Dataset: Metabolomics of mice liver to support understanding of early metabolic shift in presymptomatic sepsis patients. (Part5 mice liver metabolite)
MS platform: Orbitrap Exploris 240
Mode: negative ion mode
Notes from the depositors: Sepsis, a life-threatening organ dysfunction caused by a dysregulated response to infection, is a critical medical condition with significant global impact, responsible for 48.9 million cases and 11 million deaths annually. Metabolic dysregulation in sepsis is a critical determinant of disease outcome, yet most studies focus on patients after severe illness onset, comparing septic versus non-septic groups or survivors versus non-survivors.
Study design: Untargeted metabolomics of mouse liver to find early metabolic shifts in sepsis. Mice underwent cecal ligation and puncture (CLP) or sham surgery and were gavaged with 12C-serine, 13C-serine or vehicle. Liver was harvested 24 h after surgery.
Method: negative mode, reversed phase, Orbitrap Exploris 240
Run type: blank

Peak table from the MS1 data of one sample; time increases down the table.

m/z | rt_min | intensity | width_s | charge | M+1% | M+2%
230.986 | 7.10 | 5.9e4 | 3 | - | - | -
410.812 | 7.10 | 3.4e4 | 15 | - | - | -
220.814 | 7.10 | 2.4e4 | 5 | - | - | -
143.884 | 7.10 | 2.2e4 | 5 | - | - | -
261.134 | 7.11 | 8.7e4 | 2 | - | - | -
227.093 | 7.11 | 5.8e4 | 3 | - | - | -
376.891 | 7.11 | 2.9e4 | 3 | - | - | -
173.876 | 7.11 | 2.5e4 | 15 | - | - | -
484.834 | 7.11 | 2.5e4 | 5 | - | - | -
133.904 | 7.11 | 2.4e4 | 43 | - | - | -
269.838 | 7.11 | 2.4e4 | 11 | - | - | -
529.802 | 7.12 | 2.8e4 | 22 | - | - | -
159.860 | 7.12 | 2.7e4 | 3 | - | - | -
179.903 | 7.12 | 2.6e4 | 85 | - | - | -
320.833 | 7.12 | 2.5e4 | 27 | - | - | -
173.910 | 7.12 | 2.4e4 | 13 | - | - | -
669.749 | 7.12 | 2.2e4 | 11 | - | - | -
149.004 | 7.12 | 2.2e4 | 15 | - | - | -
176.906 | 7.13 | 4.0e4 | 20 | - | - | -
206.855 | 7.14 | 6.6e4 | 13 | - | - | -
213.015 | 7.14 | 3.7e4 | 3 | - | - | -
266.896 | 7.14 | 3.2e4 | 29 | - | - | -
606.735 | 7.14 | 2.8e4 | 11 | - | - | -
346.864 | 7.14 | 2.4e4 | 8 | - | - | -
174.908 | 7.14 | 2.3e4 | 19 | - | - | -
250.884 | 7.15 | 6.2e4 | 40 | - | - | -
339.807 | 7.15 | 6.1e4 | 26 | - | - | -
327.831 | 7.15 | 4.6e4 | 11 | - | - | -
394.817 | 7.15 | 3.7e4 | 104 | - | - | -
156.895 | 7.15 | 2.5e4 | 27 | - | - | -
195.874 | 7.16 | 1.0e5 | 45 | - | - | -
297.827 | 7.16 | 7.9e4 | 17 | - | - | -
210.867 | 7.16 | 6.7e4 | 56 | - | - | -
180.879 | 7.16 | 4.4e4 | 8 | - | - | -
204.018 | 7.16 | 3.5e4 | 30 | - | - | -
212.864 | 7.16 | 3.1e4 | 11 | - | - | -
608.735 | 7.16 | 2.9e4 | 35 | - | - | -
204.974 | 7.17 | 2.4e4 | 7 | - | - | -
210.950 | 7.17 | 2.3e4 | 9 | - | - | -
316.801 | 7.18 | 9.3e4 | 44 | - | - | -
419.992 | 7.18 | 3.2e4 | 5 | - | - | -
667.704 | 7.18 | 2.6e4 | 7 | - | - | -
130.984 | 7.18 | 2.5e4 | 27 | - | - | -
392.907 | 7.18 | 2.4e4 | 7 | - | - | -
747.692 | 7.19 | 3.3e4 | 37 | - | - | -
176.909 | 7.19 | 2.3e4 | 7 | - | - | -
522.776 | 7.21 | 2.5e4 | 6 | - | - | -
314.848 | 7.21 | 2.2e4 | 6 | - | - | -
257.920 | 7.22 | 2.6e4 | 11 | - | - | -
105.017 | 7.22 | 2.4e4 | 43 | - | - | -
455.787 | 7.22 | 2.3e4 | 6 | - | - | -
294.982 | 7.23 | 3.6e4 | 3 | - | - | -
166.994 | 7.23 | 3.0e4 | 9 | - | - | -
660.824 | 7.23 | 2.1e4 | 5 | - | - | -
211.098 | 7.25 | 9.0e4 | 4 | - | - | -
152.978 | 7.25 | 4.5e4 | 72 | - | - | -
302.874 | 7.25 | 2.9e4 | 49 | - | - | -
265.974 | 7.26 | 4.0e4 | 3 | - | - | -
121.913 | 7.26 | 2.5e4 | 19 | - | - | -
281.010 | 7.27 | 1.0e5 | 3 | - | - | -
291.903 | 7.27 | 9.8e4 | 3 | - | - | -
307.968 | 7.27 | 8.5e4 | 3 | - | - | -
353.970 | 7.27 | 5.6e4 | 5 | - | - | -
312.912 | 7.27 | 4.6e4 | 3 | - | - | -
247.963 | 7.27 | 4.2e4 | 3 | - | - | -
212.911 | 7.27 | 3.2e4 | 13 | - | - | -
330.899 | 7.27 | 2.1e4 | 9 | - | - | -
332.020 | 7.28 | 8.8e4 | 3 | - | - | -
209.080 | 7.28 | 8.3e4 | 2 | - | - | -
375.932 | 7.28 | 7.6e4 | 3 | - | - | -
321.991 | 7.28 | 6.6e4 | 3 | - | - | -
299.096 | 7.28 | 6.1e4 | 3 | - | - | -
125.097 | 7.28 | 5.6e4 | 3 | - | - | -
287.022 | 7.28 | 5.3e4 | 3 | - | - | -
337.960 | 7.28 | 4.3e4 | 3 | - | - | -
383.963 | 7.28 | 4.0e4 | 3 | - | - | -
407.943 | 7.29 | 6.6e4 | 3 | - | - | -
311.002 | 7.29 | 5.9e4 | 3 | - | - | -
224.027 | 7.29 | 3.7e4 | 3 | - | - | -
403.953 | 7.29 | 3.1e4 | 3 | - | - | -
390.872 | 7.29 | 2.3e4 | 13 | - | - | -
488.778 | 7.31 | 2.2e4 | 9 | - | - | -
255.070 | 7.32 | 6.0e4 | 3 | - | - | -
519.778 | 7.32 | 3.4e4 | 45 | - | - | -
340.836 | 7.32 | 2.8e4 | 11 | - | - | -
327.994 | 7.33 | 8.7e4 | 3 | - | - | -
362.031 | 7.33 | 7.7e4 | 3 | - | - | -
361.029 | 7.33 | 3.7e4 | 3 | - | - | -
277.908 | 7.33 | 2.4e4 | 3 | - | - | -
102.934 | 7.34 | 4.9e4 | 10 | - | - | -
690.694 | 7.34 | 2.8e4 | 7 | - | - | -
147.947 | 7.34 | 2.3e4 | 12 | - | - | -
214.926 | 7.35 | 3.2e4 | 62 | - | - | -
263.866 | 7.35 | 2.5e4 | 15 | - | - | -
303.145 | 7.36 | 3.5e4 | 3 | - | - | -
415.954 | 7.37 | 3.7e4 | 9 | - | - | -
336.188 | 7.38 | 9.2e4 | 3 | - | - | -
371.255 | 7.38 | 3.6e4 | 3 | - | - | -
395.892 | 7.38 | 2.8e4 | 28 | - | - | -
288.936 | 7.38 | 2.5e4 | 7 | - | - | -
592.763 | 7.38 | 2.4e4 | 12 | - | - | -
239.092 | 7.38 | 2.3e4 | 5 | - | - | -
255.062 | 7.39 | 8.7e4 | 3 | - | - | -
357.966 | 7.40 | 8.0e4 | 3 | - | - | -
398.939 | 7.40 | 5.7e4 | 3 | - | - | -
383.966 | 7.40 | 5.2e4 | 3 | - | - | -
224.028 | 7.40 | 5.1e4 | 3 | - | - | -
365.904 | 7.40 | 3.5e4 | 3 | - | - | -
538.826 | 7.40 | 3.1e4 | 26 | - | - | -
738.767 | 7.40 | 2.9e4 | 32 | - | - | -
173.082 | 7.40 | 2.3e4 | 14 | - | - | -
185.082 | 7.41 | 5.3e4 | 5 | - | - | -
256.921 | 7.41 | 2.6e4 | 17 | - | - | -
171.066 | 7.41 | 2.4e4 | 3 | - | - | -
103.977 | 7.41 | 2.1e4 | 22 | - | - | -
280.869 | 7.43 | 2.3e4 | 7 | - | - | -
259.919 | 7.43 | 2.2e4 | 8 | - | - | -
101.981 | 7.44 | 5.4e4 | 50 | - | - | -
223.901 | 7.44 | 4.8e4 | 15 | - | - | -
184.856 | 7.44 | 2.9e4 | 7 | - | - | -
143.932 | 7.44 | 2.3e4 | 9 | - | - | -
133.907 | 7.45 | 7.3e4 | 6 | - | - | -
522.776 | 7.45 | 2.5e4 | 13 | - | - | -
390.872 | 7.45 | 2.4e4 | 9 | - | - | -
266.896 | 7.45 | 2.2e4 | 6 | - | - | -
475.780 | 7.45 | 2.1e4 | 9 | - | - | -
224.908 | 7.45 | 2.1e4 | 4 | - | - | -
174.951 | 7.45 | 2.1e4 | 22 | - | - | -
102.934 | 7.46 | 6.7e4 | 4 | - | - | -
496.790 | 7.46 | 2.8e4 | 19 | - | - | -
299.026 | 7.47 | 3.8e4 | 8 | - | - | -
679.704 | 7.47 | 2.2e4 | 6 | - | - | -
152.035 | 7.48 | 3.9e4 | 3 | - | - | -
690.750 | 7.48 | 2.6e4 | 11 | - | - | -
374.965 | 7.48 | 2.2e4 | 7 | - | - | -
348.839 | 7.49 | 2.4e4 | 42 | - | - | -
344.864 | 7.49 | 2.2e4 | 11 | - | - | -
550.800 | 7.50 | 2.2e4 | 7 | - | - | -
173.909 | 7.51 | 2.3e4 | 8 | - | - | -
112.980 | 7.52 | 2.2e4 | 9 | - | - | -
185.118 | 7.54 | 6.9e4 | 3 | - | - | -
102.934 | 7.54 | 5.5e4 | 3 | - | - | -
265.877 | 7.54 | 2.3e4 | 5 | - | - | -
294.065 | 7.55 | 5.4e4 | 5 | - | - | -
190.949 | 7.55 | 3.1e4 | 3 | - | - | -
402.851 | 7.55 | 2.3e4 | 17 | - | - | -
188.951 | 7.56 | 4.2e4 | 3 | - | - | -
69.999 | 7.56 | 2.2e4 | 10 | - | - | -
417.213 | 7.57 | 5.3e4 | 3 | - | - | -
511.819 | 7.58 | 3.5e4 | 29 | - | - | -
389.948 | 7.58 | 3.0e4 | 14 | - | - | -
790.694 | 7.58 | 2.2e4 | 5 | - | - | -
525.771 | 7.58 | 2.1e4 | 21 | - | - | -
345.155 | 7.59 | 9.0e4 | 3 | - | - | -
152.035 | 7.59 | 7.8e4 | 3 | - | - | -
287.150 | 7.59 | 4.4e4 | 5 | - | - | -
171.066 | 7.59 | 2.3e4 | 9 | - | - | -
171.947 | 7.60 | 4.3e4 | 9 | - | - | -
131.944 | 7.60 | 3.4e4 | 21 | - | - | -
158.939 | 7.60 | 3.4e4 | 38 | - | - | -
284.878 | 7.60 | 2.5e4 | 6 | - | - | -
94.917 | 7.60 | 2.5e4 | 18 | - | - | -
132.923 | 7.60 | 2.5e4 | 6 | - | - | -
305.860 | 7.61 | 3.3e4 | 35 | - | - | -
103.977 | 7.61 | 2.6e4 | 15 | - | - | -
189.940 | 7.61 | 2.5e4 | 16 | - | - | -
102.934 | 7.62 | 5.9e4 | 7 | - | - | -
251.096 | 7.62 | 3.7e4 | 3 | - | - | -
327.906 | 7.62 | 3.5e4 | 38 | - | - | -
173.118 | 7.62 | 2.7e4 | 5 | - | - | -
573.788 | 7.62 | 2.6e4 | 21 | - | - | -
399.977 | 7.64 | 7.3e4 | 15 | - | - | -
221.082 | 7.64 | 6.5e4 | 3 | - | - | -
403.953 | 7.64 | 6.4e4 | 11 | - | - | -
532.789 | 7.64 | 2.6e4 | 16 | - | - | -
598.780 | 7.64 | 2.6e4 | 22 | - | - | -
396.891 | 7.65 | 8.3e4 | 78 | - | - | -
452.849 | 7.65 | 2.3e4 | 22 | - | - | -
297.925 | 7.66 | 3.5e4 | 23 | - | - | -
318.872 | 7.66 | 3.3e4 | 44 | - | - | -
411.881 | 7.67 | 5.9e4 | 84 | - | - | -
241.145 | 7.67 | 2.8e4 | 9 | - | - | -
822.727 | 7.67 | 2.7e4 | 8 | - | - | -
338.874 | 7.67 | 2.6e4 | 18 | - | - | -
582.881 | 7.67 | 2.6e4 | 15 | - | - | -
239.129 | 7.67 | 2.4e4 | 10 | - | - | -
344.864 | 7.67 | 2.2e4 | 5 | - | - | -
413.191 | 7.68 | 7.0e4 | 3 | - | - | -
324.908 | 7.68 | 3.7e4 | 19 | - | - | -
199.887 | 7.68 | 3.1e4 | 8 | - | - | -
660.824 | 7.68 | 2.7e4 | 24 | - | - | -
329.085 | 7.69 | 9.5e4 | 3 | - | - | -
133.907 | 7.69 | 8.6e4 | 12 | - | - | -
384.861 | 7.69 | 7.6e4 | 94 | - | - | -
557.813 | 7.69 | 2.4e4 | 17 | - | - | -
610.809 | 7.70 | 4.9e4 | 72 | - | - | -
174.926 | 7.70 | 3.5e4 | 28 | - | - | -
442.167 | 7.70 | 3.3e4 | 17 | - | - | -
141.936 | 7.70 | 3.3e4 | 39 | - | - | -
263.866 | 7.70 | 3.0e4 | 16 | - | - | -
190.924 | 7.70 | 2.6e4 | 4 | - | - | -
399.994 | 7.70 | 2.2e4 | 12 | - | - | -
371.104 | 7.71 | 4.0e4 | 3 | - | - | -
386.860 | 7.71 | 2.9e4 | 56 | - | - | -
357.922 | 7.71 | 2.2e4 | 4 | - | - | -
433.104 | 7.72 | 9.5e4 | 3 | - | - | -
377.070 | 7.72 | 7.2e4 | 3 | - | - | -
173.118 | 7.72 | 5.1e4 | 4 | - | - | -
283.101 | 7.72 | 4.4e4 | 3 | - | - | -
617.767 | 7.72 | 2.9e4 | 23 | - | - | -
141.868 | 7.72 | 2.9e4 | 12 | - | - | -
298.047 | 7.73 | 1.0e5 | 4 | - | - | -
411.979 | 7.73 | 9.1e4 | 3 | - | - | -
429.051 | 7.73 | 9.0e4 | 3 | - | - | -
299.044 | 7.73 | 6.0e4 | 3 | - | - | -
747.692 | 7.73 | 5.0e4 | 76 | - | - | -
223.028 | 7.73 | 3.9e4 | 6 | - | - | -
441.836 | 7.73 | 2.7e4 | 7 | - | - | -
679.705 | 7.73 | 2.6e4 | 9 | - | - | -
130.940 | 7.73 | 2.6e4 | 7 | - | - | -
171.879 | 7.73 | 2.3e4 | 13 | - | - | -
746.785 | 7.73 | 2.3e4 | 4 | - | - | -
84.991 | 7.75 | 5.0e4 | 33 | - | - | -
166.051 | 7.75 | 3.1e4 | 5 | - | - | -
321.872 | 7.75 | 3.0e4 | 30 | - | - | -
474.193 | 7.75 | 2.7e4 | 8 | - | - | -
410.865 | 7.75 | 2.6e4 | 22 | - | - | -
416.207 | 7.76 | 9.8e4 | 3 | - | - | -
460.214 | 7.76 | 3.1e4 | 3 | - | - | -
126.905 | 7.76 | 2.9e4 | 40 | - | - | -
114.990 | 7.76 | 2.2e4 | 3 | - | - | -
219.951 | 7.77 | 7.1e4 | 22 | - | - | -
327.164 | 7.77 | 4.1e4 | 3 | - | - | -
179.903 | 7.78 | 2.6e4 | 15 | - | - | -
156.895 | 7.78 | 2.3e4 | 6 | - | - | -
302.912 | 7.79 | 3.6e4 | 14 | - | - | -
147.942 | 7.79 | 3.0e4 | 17 | - | - | -
270.971 | 7.79 | 2.6e4 | 12 | - | - | -
458.862 | 7.80 | 3.3e4 | 9 | - | - | -
550.800 | 7.80 | 2.7e4 | 3 | - | - | -
666.841 | 7.80 | 2.6e4 | 16 | - | - | -
380.922 | 7.80 | 2.5e4 | 16 | - | - | -
690.694 | 7.80 | 2.3e4 | 12 | - | - | -
187.936 | 7.80 | 2.3e4 | 12 | - | - | -
102.934 | 7.81 | 8.0e4 | 12 | - | - | -
756.740 | 7.81 | 3.7e4 | 24 | - | - | -
131.944 | 7.81 | 3.5e4 | 6 | - | - | -
344.864 | 7.81 | 3.4e4 | 5 | - | - | -
190.924 | 7.81 | 3.1e4 | 4 | - | - | -
312.172 | 7.81 | 3.1e4 | 20 | - | - | -
112.989 | 7.81 | 2.7e4 | 6 | - | - | -
754.739 | 7.82 | 5.6e4 | 20 | - | - | -
678.796 | 7.82 | 4.6e4 | 22 | - | - | -
624.707 | 7.82 | 4.1e4 | 84 | - | - | -
214.880 | 7.82 | 3.6e4 | 5 | - | - | -
532.789 | 7.82 | 3.2e4 | 13 | - | - | -
348.839 | 7.82 | 3.0e4 | 9 | - | - | -
388.890 | 7.82 | 2.6e4 | 32 | - | - | -
686.752 | 7.83 | 9.5e4 | 81 | - | - | -
239.060 | 7.83 | 5.2e4 | 3 | - | - | -
393.894 | 7.83 | 5.0e4 | 82 | - | - | -
748.721 | 7.83 | 3.6e4 | 5 | - | - | -
617.767 | 7.83 | 3.4e4 | 9 | - | - | -
654.804 | 7.83 | 3.1e4 | 8 | - | - | -
483.792 | 7.83 | 2.8e4 | 8 | - | - | -
86.947 | 7.83 | 2.4e4 | 4 | - | - | -
186.934 | 7.84 | 3.3e4 | 59 | - | - | -
672.780 | 7.84 | 3.1e4 | 11 | - | - | -
256.921 | 7.84 | 3.0e4 | 16 | - | - | -
132.923 | 7.84 | 2.9e4 | 7 | - | - | -
174.951 | 7.84 | 2.8e4 | 12 | - | - | -
229.145 | 7.85 | 8.0e4 | 3 | - | - | -
328.904 | 7.85 | 7.9e4 | 82 | - | - | -
530.867 | 7.85 | 6.6e4 | 76 | - | - | -
172.894 | 7.85 | 5.2e4 | 41 | - | - | -
452.923 | 7.85 | 4.1e4 | 27 | - | - | -
530.792 | 7.85 | 3.9e4 | 56 | - | - | -
314.849 | 7.85 | 2.9e4 | 9 | - | - | -
146.943 | 7.85 | 2.6e4 | 14 | - | - | -
462.805 | 7.87 | 9.2e4 | 116 | - | - | -
473.836 | 7.87 | 7.7e4 | 76 | - | - | -
209.919 | 7.87 | 4.1e4 | 6 | - | - | -
541.824 | 7.87 | 3.6e4 | 40 | - | - | -
766.695 | 7.87 | 3.3e4 | 13 | - | - | -
305.870 | 7.87 | 2.9e4 | 15 | - | - | -
793.691 | 7.87 | 2.5e4 | 28 | - | - | -
204.897 | 7.87 | 2.5e4 | 7 | - | - | -
342.825 | 7.87 | 2.5e4 | 7 | - | - | -
260.917 | 7.88 | 5.4e4 | 66 | - | - | -
362.941 | 7.88 | 5.2e4 | 53 | - | - | -
519.778 | 7.88 | 3.2e4 | 36 | - | - | -
216.870 | 7.88 | 2.6e4 | 9 | - | - | -
538.826 | 7.88 | 2.4e4 | 3 | - | - | -
219.951 | 7.89 | 6.8e4 | 6 | - | - | -
523.774 | 7.89 | 5.7e4 | 57 | - | - | -
616.768 | 7.89 | 3.6e4 | 10 | - | - | -
126.905 | 7.89 | 3.0e4 | 17 | - | - | -
184.890 | 7.89 | 2.1e4 | 3 | - | - | -
315.181 | 7.90 | 9.6e4 | 3 | - | - | -
102.933 | 7.90 | 5.7e4 | 5 | - | - | -
257.919 | 7.90 | 4.2e4 | 29 | - | - | -
187.873 | 7.90 | 2.8e4 | 15 | - | - | -
191.946 | 7.90 | 2.7e4 | 5 | - | - | -
355.849 | 7.90 | 2.7e4 | 18 | - | - | -
292.883 | 7.90 | 2.3e4 | 4 | - | - | -
676.797 | 7.91 | 8.3e4 | 52 | - | - | -
459.980 | 7.91 | 7.1e4 | 3 | - | - | -
410.812 | 7.91 | 4.5e4 | 27 | - | - | -
158.939 | 7.91 | 4.3e4 | 34 | - | - | -
199.887 | 7.91 | 3.9e4 | 22 | - | - | -
520.910 | 7.91 | 3.1e4 | 24 | - | - | -
263.866 | 7.91 | 2.9e4 | 5 | - | - | -
475.780 | 7.91 | 2.5e4 | 13 | - | - | -
160.976 | 7.92 | 4.1e4 | 33 | - | - | -
114.949 | 7.92 | 2.9e4 | 6 | - | - | -
306.908 | 7.92 | 2.6e4 | 16 | - | - | -
214.926 | 7.92 | 2.5e4 | 7 | - | - | -
622.761 | 7.93 | 5.7e4 | 61 | - | - | -
325.907 | 7.93 | 4.0e4 | 65 | - | - | -
121.904 | 7.94 | 7.2e4 | 4 | - | - | -
183.856 | 7.94 | 5.8e4 | 27 | - | - | -
330.899 | 7.94 | 3.5e4 | 44 | - | - | -
222.841 | 7.94 | 3.2e4 | 6 | - | - | -
100.953 | 7.94 | 3.2e4 | 75 | - | - | -
136.984 | 7.94 | 2.8e4 | 13 | - | - | -
190.924 | 7.94 | 2.6e4 | 5 | - | - | -
350.858 | 7.94 | 2.2e4 | 7 | - | - | -
163.978 | 7.95 | 3.8e4 | 22 | - | - | -
483.792 | 7.95 | 3.1e4 | 11 | - | - | -
186.114 | 7.95 | 3.1e4 | 18 | - | - | -
132.923 | 7.95 | 3.1e4 | 14 | - | - | -
117.000 | 7.95 | 2.9e4 | 18 | - | - | -
598.779 | 7.95 | 2.9e4 | 14 | - | - | -
225.890 | 7.95 | 2.5e4 | 8 | - | - | -
223.134 | 7.96 | 6.4e4 | 3 | - | - | -
476.831 | 7.96 | 5.3e4 | 24 | - | - | -
744.784 | 7.96 | 3.9e4 | 59 | - | - | -
538.826 | 7.96 | 3.5e4 | 3 | - | - | -
517.779 | 7.96 | 3.1e4 | 38 | - | - | -
309.172 | 7.96 | 3.0e4 | 5 | - | - | -
89.005 | 7.96 | 2.4e4 | 6 | - | - | -
215.861 | 7.96 | 2.3e4 | 12 | - | - | -
239.067 | 7.98 | 8.6e4 | 4 | - | - | -
219.951 | 7.98 | 8.3e4 | 12 | - | - | -
180.067 | 7.98 | 6.0e4 | 3 | - | - | -
224.909 | 7.98 | 3.7e4 | 39 | - | - | -
266.896 | 7.98 | 3.0e4 | 7 | - | - | -
209.929 | 7.98 | 2.5e4 | 9 | - | - | -
435.206 | 7.99 | 8.8e4 | 3 | - | - | -
173.876 | 7.99 | 4.4e4 | 12 | - | - | -
486.786 | 7.99 | 4.2e4 | 70 | - | - | -
160.893 | 7.99 | 3.0e4 | 35 | - | - | -
365.884 | 7.99 | 2.8e4 | 7 | - | - | -
285.853 | 7.99 | 2.7e4 | 6 | - | - | -
673.743 | 7.99 | 2.3e4 | 11 | - | - | -
176.909 | 8.00 | 8.0e4 | 56 | - | - | -
200.859 | 8.01 | 6.2e4 | 15 | - | - | -
515.823 | 8.01 | 3.5e4 | 16 | - | - | -
146.884 | 8.01 | 3.4e4 | 7 | - | - | -
550.799 | 8.01 | 3.1e4 | 6 | - | - | -
302.874 | 8.01 | 3.0e4 | 34 | - | - | -
195.139 | 8.02 | 6.9e4 | 3 | - | - | -
589.761 | 8.02 | 6.8e4 | 90 | - | - | -
84.991 | 8.02 | 3.5e4 | 11 | - | - | -
437.222 | 8.02 | 3.3e4 | 9 | - | - | -
416.076 | 8.02 | 3.3e4 | 3 | - | - | -
539.826 | 8.02 | 3.1e4 | 14 | - | - | -
330.827 | 8.02 | 2.9e4 | 12 | - | - | -
147.942 | 8.02 | 2.9e4 | 35 | - | - | -
204.974 | 8.02 | 2.7e4 | 6 | - | - | -
141.868 | 8.02 | 2.6e4 | 5 | - | - | -
666.842 | 8.02 | 2.6e4 | 9 | - | - | -
299.824 | 8.02 | 2.6e4 | 8 | - | - | -
388.890 | 8.02 | 2.5e4 | 14 | - | - | -
348.839 | 8.02 | 2.4e4 | 11 | - | - | -
542.822 | 8.03 | 9.1e4 | 74 | - | - | -
470.838 | 8.03 | 7.1e4 | 80 | - | - | -
471.837 | 8.03 | 6.5e4 | 71 | - | - | -
463.967 | 8.03 | 6.3e4 | 8 | - | - | -
294.880 | 8.03 | 4.1e4 | 75 | - | - | -
465.964 | 8.03 | 3.6e4 | 5 | - | - | -
417.850 | 8.03 | 3.4e4 | 36 | - | - | -
130.984 | 8.03 | 3.2e4 | 16 | - | - | -
214.880 | 8.03 | 3.2e4 | 5 | - | - | -
194.082 | 8.04 | 8.6e4 | 3 | - | - | -
592.836 | 8.04 | 7.5e4 | 30 | - | - | -
421.956 | 8.04 | 7.4e4 | 3 | - | - | -
602.765 | 8.04 | 3.3e4 | 24 | - | - | -
418.846 | 8.04 | 3.3e4 | 7 | - | - | -
188.888 | 8.04 | 3.1e4 | 11 | - | - | -
142.929 | 8.04 | 2.9e4 | 9 | - | - | -
130.940 | 8.04 | 2.3e4 | 5 | - | - | -
209.923 | 8.05 | 6.6e4 | 52 | - | - | -
544.818 | 8.05 | 4.2e4 | 58 | - | - | -
582.880 | 8.05 | 3.8e4 | 18 | - | - | -
517.779 | 8.06 | 3.1e4 | 5 | - | - | -
221.842 | 8.06 | 2.8e4 | 15 | - | - | -
181.907 | 8.06 | 2.7e4 | 7 | - | - | -
392.894 | 8.06 | 2.6e4 | 4 | - | - | -
766.695 | 8.07 | 3.6e4 | 16 | - | - | -
